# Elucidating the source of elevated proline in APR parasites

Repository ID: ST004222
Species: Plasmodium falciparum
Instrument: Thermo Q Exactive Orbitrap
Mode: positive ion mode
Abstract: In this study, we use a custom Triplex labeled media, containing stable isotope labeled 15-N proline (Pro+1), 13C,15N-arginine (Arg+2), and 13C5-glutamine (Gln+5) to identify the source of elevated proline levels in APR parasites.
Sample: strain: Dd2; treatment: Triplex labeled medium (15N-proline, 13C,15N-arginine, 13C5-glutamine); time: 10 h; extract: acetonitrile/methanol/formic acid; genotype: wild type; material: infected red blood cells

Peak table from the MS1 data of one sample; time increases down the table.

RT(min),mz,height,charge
5.75,303.309,3.4e5,-
5.75,319.162,2.3e5,1
5.76,107.070,1.9e5,-
5.76,298.347,3.0e5,-
5.76,305.900,2.9e5,-
5.76,328.916,2.6e5,-
5.76,89.507,2.0e5,-
5.77,214.008,2.3e5,-
5.77,245.096,2.4e5,-
5.78,684.165,9.1e5,1
5.78,245.186,6.8e5,-
5.78,487.277,2.5e5,-
5.78,258.243,2.3e5,1
5.78,245.267,2.0e5,-
5.78,186.222,7.7e5,-
5.78,509.162,3.8e5,1
5.78,651.146,2.8e5,1
5.79,487.179,6.4e5,1
5.79,608.393,1.8e5,1
5.81,139.988,9.1e5,-
5.81,287.889,6.2e5,-
5.81,174.954,6.1e5,-
5.81,131.930,6.1e5,-
5.81,328.916,5.4e5,-
5.81,305.900,5.2e5,-
5.81,318.887,5.1e5,-
5.81,139.964,2.8e5,-
5.81,295.871,2.5e5,-
5.81,149.941,2.5e5,-
5.81,131.974,2.3e5,-
5.81,205.018,2.2e5,-
5.81,133.927,2.1e5,-
5.81,213.983,2.0e5,-
5.81,264.873,1.9e5,-
5.81,181.989,1.9e5,-
5.81,121.966,7.9e5,-
5.81,103.956,6.3e5,-
5.81,97.969,4.4e5,-
5.81,123.965,4.0e5,-
5.81,180.990,3.9e5,-
5.81,89.507,3.6e5,-
5.81,105.954,2.6e5,-
5.81,110.522,2.4e5,-
5.81,186.981,2.1e5,-
5.81,111.020,2.1e5,-
5.81,232.174,2.5e5,-
5.82,230.140,2.3e5,-
5.82,288.290,5.1e5,-
5.82,215.257,3.8e5,1
5.82,240.233,2.3e5,-
5.85,287.889,4.6e5,-
5.85,305.900,4.4e5,-
5.85,328.916,3.7e5,-
5.85,327.338,1.9e5,1
5.85,372.348,2.7e5,1
5.85,651.146,2.4e5,-
5.85,768.553,2.3e5,1
5.85,241.080,1.8e5,-
5.86,188.152,2.6e5,1
5.87,320.295,4.7e5,1
5.87,287.889,2.4e5,-
5.87,89.507,1.7e5,-
5.87,746.571,5.3e5,1
5.87,218.158,3.2e5,-
5.87,471.184,2.2e5,-
5.87,256.300,2.1e5,-
5.87,558.320,2.0e5,-
5.88,365.106,4.3e5,-
5.88,274.274,3.0e5,1
5.89,214.173,2.2e5,-
5.89,124.087,1.2e6,-
5.89,530.289,3.6e5,1
5.89,130.197,2.3e5,-
5.89,130.154,2.0e5,-
5.91,214.100,1.8e5,-
5.91,299.306,1.7e5,-
5.93,228.098,1.3e6,1
5.93,124.087,1.1e6,-
5.93,477.171,5.2e5,1
5.93,432.281,5.1e5,-
5.94,113.054,6.4e5,-
5.94,430.230,2.4e5,-
5.94,214.171,2.1e5,-
5.94,214.079,1.9e5,-
5.95,228.269,5.8e5,1
5.95,251.083,3.8e5,-
5.95,134.033,3.5e5,-
5.95,353.353,3.4e5,1
5.95,130.176,2.4e5,-
5.95,110.522,1.8e5,-
5.96,89.507,2.3e5,-
5.96,271.275,1.8e5,-
5.96,214.008,2.0e5,-
5.96,131.974,2.0e5,-
5.96,214.058,1.8e5,-
5.97,184.986,5.2e5,-
5.97,111.020,2.2e5,-
5.97,110.522,1.9e5,-
5.97,186.981,1.8e5,-
5.97,181.989,1.8e5,-
5.97,113.964,9.4e5,-
5.97,172.957,8.2e5,-
5.97,139.988,5.6e5,1
5.97,112.052,2.9e5,-
5.97,131.930,2.5e5,-
5.97,140.996,1.9e5,-
5.97,214.124,1.9e5,-
5.97,174.954,1.9e5,-
5.97,139.964,1.7e5,-
5.98,327.338,6.3e5,1
5.98,77.038,5.3e5,-
5.98,152.071,2.1e5,-
5.98,214.172,2.0e5,-
5.98,170.081,1.1e6,-
5.99,173.108,4.6e5,1
6.00,369.384,1.8e5,-
6.01,124.087,1.1e6,-
6.01,263.074,3.0e5,1
6.03,89.507,2.4e5,-
6.03,189.124,5.3e5,1
6.03,169.986,1.9e5,-
6.03,214.173,1.9e5,-
6.04,154.991,7.2e5,-
6.04,287.889,6.5e5,-
6.04,305.900,6.2e5,1
6.04,328.916,5.6e5,1
6.04,264.873,1.8e5,-
6.04,214.006,1.8e5,-
6.05,126.022,4.1e5,-
6.07,124.087,9.6e5,-
6.09,466.330,2.4e5,1
6.10,305.900,3.8e5,-
6.10,103.956,3.6e5,-
6.10,287.889,3.1e5,-
6.10,328.916,2.8e5,-
6.10,77.038,4.6e5,-
6.10,530.325,1.8e5,-
6.13,203.053,6.9e5,-
6.13,214.171,1.8e5,1
6.14,124.087,1.0e6,-
6.14,502.294,4.3e5,1
6.16,80.948,2.1e5,-
6.16,480.309,1.9e5,-
6.17,476.307,4.1e5,-
6.18,110.020,1.1e6,-
6.18,98.512,9.2e5,-
6.18,154.991,4.9e5,-
6.18,172.957,4.0e5,-
6.18,305.900,2.6e5,-
6.18,287.889,2.5e5,-
6.18,328.916,2.2e5,-
6.19,228.059,3.1e5,1
6.20,304.155,2.9e5,-
6.20,258.087,3.7e5,1
6.22,257.094,1.2e6,-
6.22,482.325,4.5e5,1
6.24,266.173,2.0e5,-
6.26,152.107,1.9e5,-
6.27,138.092,2.0e5,-
6.28,526.315,2.1e5,1
6.28,113.964,5.2e5,-
6.29,134.045,1.9e5,-
6.29,124.087,1.1e6,-
6.29,285.070,1.9e5,-
6.30,454.294,4.3e5,1
6.30,100.112,2.1e5,-
6.30,277.176,4.7e5,-
6.31,385.379,2.5e5,-
6.31,88.076,2.1e5,-
6.32,265.090,2.9e5,1
6.32,98.512,1.4e6,-
6.32,305.900,6.9e5,-
6.32,287.889,6.7e5,-
6.32,328.916,5.7e5,-
6.32,139.988,4.9e5,-
6.32,183.989,2.4e5,-
6.32,264.873,2.3e5,-
6.32,89.507,1.8e5,-
6.33,138.996,9.4e5,-
6.35,250.178,4.3e5,-
6.36,171.149,6.4e5,-
6.36,124.087,1.3e6,-
6.37,138.996,9.4e5,1
6.37,305.900,8.8e5,1
6.37,113.964,8.4e5,-
6.37,328.916,8.3e5,-
6.37,287.889,8.3e5,-
6.37,154.991,6.3e5,-
6.37,89.507,3.0e5,-
6.37,111.020,2.7e5,-
6.37,264.873,1.9e5,-
6.37,87.055,2.2e5,-
6.38,164.930,2.0e5,-
6.39,165.114,2.7e5,-
6.39,293.085,1.3e6,-
6.39,365.106,5.4e5,1
6.39,329.317,1.8e5,1
6.40,520.334,3.8e5,1
6.40,136.048,2.6e5,-
6.41,101.071,1.3e6,1
6.41,114.066,9.9e5,1
6.41,74.096,6.9e5,1
6.42,264.873,2.2e5,-
6.46,287.889,1.9e5,-
6.46,766.576,1.2e6,1
6.46,124.087,8.3e5,-
6.47,138.996,9.4e5,1
6.47,244.075,6.5e5,1
6.47,184.986,5.4e5,-
6.47,139.988,5.0e5,-
6.47,98.512,3.8e5,-
6.47,154.991,2.9e5,-
6.47,172.957,2.6e5,-
6.47,141.984,1.9e5,-
6.47,181.989,1.8e5,-
6.47,301.285,1.9e5,1
6.48,764.560,1.7e5,1
6.48,110.020,4.4e5,-
6.48,752.560,2.9e5,1
6.48,305.900,1.8e5,-
6.48,773.626,1.8e5,1
6.49,276.102,5.8e5,1
6.49,770.606,4.3e5,1
6.50,772.622,3.7e5,-
6.50,86.951,2.4e5,-
6.51,87.398,3.6e5,-
6.51,758.606,3.2e5,1
6.52,768.591,7.5e5,1
6.52,87.734,2.0e5,-
6.52,87.397,1.7e5,-
6.53,87.510,3.2e5,-
6.53,87.175,2.6e5,-
6.54,87.623,6.9e5,-
6.54,740.560,3.9e5,1
6.54,87.399,8.1e5,-
6.54,87.510,3.9e5,-
6.54,87.734,3.5e5,-
6.54,86.951,1.9e5,-
6.55,87.175,3.8e5,-
6.55,87.286,1.7e5,-
6.56,84.284,4.6e5,-
6.57,84.731,4.6e5,-
6.57,426.358,1.3e6,1
6.57,84.283,1.2e6,-
6.57,84.283,4.6e5,-
6.57,86.065,3.1e5,-
6.58,122.097,1.9e5,-
6.58,728.560,5.2e5,1
6.58,726.544,2.2e5,1
6.59,760.833,2.6e5,-
6.59,77.038,2.4e5,-
6.59,184.008,1.9e5,-
6.59,98.984,1.7e5,-
6.59,84.618,9.2e5,-
6.59,770.570,8.2e5,1
6.59,716.560,7.2e5,1
6.59,84.731,6.4e5,-
6.59,190.395,3.5e5,-
6.59,190.144,7.6e5,-
6.59,760.056,4.3e5,-
6.60,714.544,2.8e5,1
6.60,184.138,1.9e5,-
6.60,759.113,1.9e5,1
6.60,81.617,2.0e5,-
6.61,185.077,1.3e6,-
6.61,84.396,9.1e5,-
6.61,760.367,4.3e5,-
6.61,77.038,2.5e5,-
6.61,83.062,2.2e5,-
6.61,189.640,2.3e5,-
6.61,82.949,2.0e5,-
6.61,712.528,1.8e5,-
6.62,81.393,1.2e6,-
6.62,81.616,7.0e5,-
6.62,81.392,4.0e5,-
6.62,414.358,2.3e5,-
6.62,82.951,6.2e5,-
6.62,84.060,4.0e5,-
6.63,81.169,1.8e5,-
6.63,424.342,2.5e5,-
6.63,81.505,6.7e5,-
6.63,760.493,3.2e5,-
6.63,704.559,2.2e5,1
6.63,183.137,1.8e5,-
6.64,718.575,4.2e5,1
6.64,690.545,2.3e5,1
6.64,104.107,1.8e5,-
6.64,128.131,9.4e5,-
6.65,81.729,9.5e5,-
6.65,760.368,3.9e5,-
6.65,81.727,3.0e5,-
6.65,183.640,2.6e5,-
6.65,81.169,2.5e5,-
6.65,81.840,2.2e5,-
6.66,400.343,7.2e5,1
6.66,84.396,6.1e5,-
6.66,721.594,3.3e5,-
6.66,186.078,2.2e5,-
6.67,778.536,1.8e5,-
6.67,80.060,3.7e5,-
6.67,77.038,2.6e5,-
6.69,260.107,1.3e6,1
6.69,124.087,5.5e5,-
6.69,78.503,6.5e5,-
6.69,78.614,2.6e5,-
6.69,109.092,2.6e5,-
6.69,126.119,1.9e5,-
6.69,78.502,1.9e5,-
6.69,702.508,1.7e5,1
6.70,742.538,9.6e5,1
6.70,768.552,6.2e5,1
6.70,752.521,3.4e5,1
6.70,726.506,3.0e5,1
6.70,157.110,2.9e5,-
6.70,121.084,2.3e5,-
6.70,774.565,1.8e5,1
6.71,692.524,1.2e6,1
6.71,120.081,1.2e6,-
6.72,141.959,3.7e5,-
6.72,714.505,1.8e5,-
6.73,77.038,3.0e5,-
6.74,678.508,1.3e6,1
6.74,616.178,6.8e5,-
6.74,700.490,2.2e5,1
6.74,776.580,1.9e5,1
6.75,120.081,7.9e5,-
6.75,218.101,6.9e5,1
6.75,301.285,2.3e5,-
6.76,617.181,2.9e5,-
6.79,182.082,9.9e5,1
6.79,136.076,4.1e5,-
6.79,226.045,5.2e5,1
6.79,165.055,4.7e5,1
6.79,406.133,6.1e5,-
6.80,101.071,1.0e6,1
6.81,124.087,5.9e5,-
6.81,77.038,2.8e5,-
6.82,200.086,1.9e5,1
6.83,129.139,3.7e5,-
6.83,292.133,9.1e5,1
6.83,365.278,3.4e5,1
6.83,343.296,1.8e5,1
6.85,158.964,4.5e5,-
6.85,88.076,3.0e5,-
6.86,146.165,1.4e6,1
6.86,130.159,2.1e5,-
6.86,87.055,1.7e5,-
6.86,158.964,4.5e5,-
6.86,250.178,2.7e5,1
6.86,121.966,2.4e5,-
6.87,203.223,2.4e5,-
6.87,182.986,8.6e5,1
6.87,141.959,4.3e5,-
6.87,90.977,4.1e5,-
6.87,159.970,2.5e5,-
6.87,138.996,1.9e5,-
6.89,246.091,4.9e5,-
6.91,158.964,4.0e5,-
6.91,192.160,3.2e5,-
6.92,312.041,2.3e5,1
6.92,176.066,1.0e6,1
6.96,125.000,3.3e5,-
6.97,150.059,1.8e5,-
6.97,170.027,1.8e5,-
6.98,678.472,4.0e5,1
6.98,185.077,2.5e5,1
6.99,787.669,2.7e5,1
6.99,786.658,2.3e5,-
7.00,785.654,4.7e5,-
7.00,150.059,4.1e5,1
7.00,676.456,2.6e5,1
7.00,228.098,2.6e5,-
7.00,133.032,2.4e5,-
7.02,124.087,3.8e5,-
7.04,759.638,4.1e5,1
7.04,130.109,1.8e5,-
7.05,176.066,1.0e6,1
7.05,733.620,5.9e5,1
7.06,757.623,4.5e5,1
7.09,144.982,4.3e5,-
7.09,278.117,2.2e5,-
7.09,650.440,1.1e6,1
7.09,123.092,2.2e5,-
7.09,666.435,1.8e5,1
7.09,260.125,9.2e5,1
7.09,90.977,5.2e5,-
7.10,165.114,3.3e5,-
7.10,164.930,1.9e5,-
7.13,672.422,3.4e5,1
7.13,753.589,9.2e5,1
7.13,751.573,5.9e5,1
7.13,312.041,2.8e5,-
7.14,717.591,5.8e5,1
7.17,739.573,5.4e5,1
7.18,78.174,3.8e5,-
7.18,77.038,2.2e5,-
7.18,701.561,4.2e5,1
7.19,363.105,3.3e5,-
7.19,80.616,1.1e6,-
7.19,793.545,5.9e5,1
